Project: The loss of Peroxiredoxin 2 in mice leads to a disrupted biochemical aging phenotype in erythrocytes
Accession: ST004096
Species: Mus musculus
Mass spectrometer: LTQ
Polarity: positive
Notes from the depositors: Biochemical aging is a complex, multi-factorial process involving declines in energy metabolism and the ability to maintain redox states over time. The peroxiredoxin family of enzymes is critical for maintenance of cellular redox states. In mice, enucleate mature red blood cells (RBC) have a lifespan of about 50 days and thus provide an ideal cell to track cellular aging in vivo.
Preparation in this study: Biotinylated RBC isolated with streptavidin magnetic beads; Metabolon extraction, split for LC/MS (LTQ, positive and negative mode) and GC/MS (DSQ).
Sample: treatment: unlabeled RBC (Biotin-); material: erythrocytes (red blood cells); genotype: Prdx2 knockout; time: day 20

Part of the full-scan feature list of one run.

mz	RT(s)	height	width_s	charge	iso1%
652.4	281	1.1e4	2	-	-
245.1	281	5.2e4	3	-	-
541.2	281	4.7e4	3	-	-
240.0	281	4.4e4	3	-	-
282.0	281	4.0e4	2	-	-
410.3	281	3.2e4	13	-	-
407.4	281	2.0e4	12	-	-
339.2	281	1.4e4	3	-	-
656.8	281	1.2e4	3	-	-
370.3	281	1.2e4	7	-	-
551.0	281	3.4e4	2	1	58
534.2	281	1.9e4	2	-	-
543.5	281	1.7e4	3	-	-
535.2	281	1.1e4	3	-	-
683.1	282	3.4e4	2	1	59
101.2	282	2.4e4	21	-	-
685.2	282	2.1e4	3	1	71
453.3	282	1.6e4	10	-	-
556.2	282	1.5e4	3	-	-
292.1	282	1.2e4	14	-	-
368.3	282	1.2e4	5	-	-
363.2	282	1.1e4	3	-	-
559.0	282	7.4e4	2	-	-
560.0	282	4.8e4	1	1	53
694.0	282	3.7e4	3	1	72
242.2	282	3.2e4	4	-	-
550.3	282	3.2e4	4	-	-
689.7	282	2.6e4	2	-	-
352.2	282	1.3e4	3	-	-
425.5	282	1.2e4	4	-	-
567.8	283	6.9e4	2	-	-
568.7	283	4.6e4	2	-	-
705.3	283	3.6e4	2	1	61
360.3	283	1.6e4	5	-	-
810.2	283	1.5e4	4	-	-
293.2	283	1.4e4	9	-	-
393.5	283	1.4e4	4	-	-
562.9	283	1.3e4	3	-	-
342.2	283	1.1e4	5	-	-
576.5	283	8.7e4	2	1	48
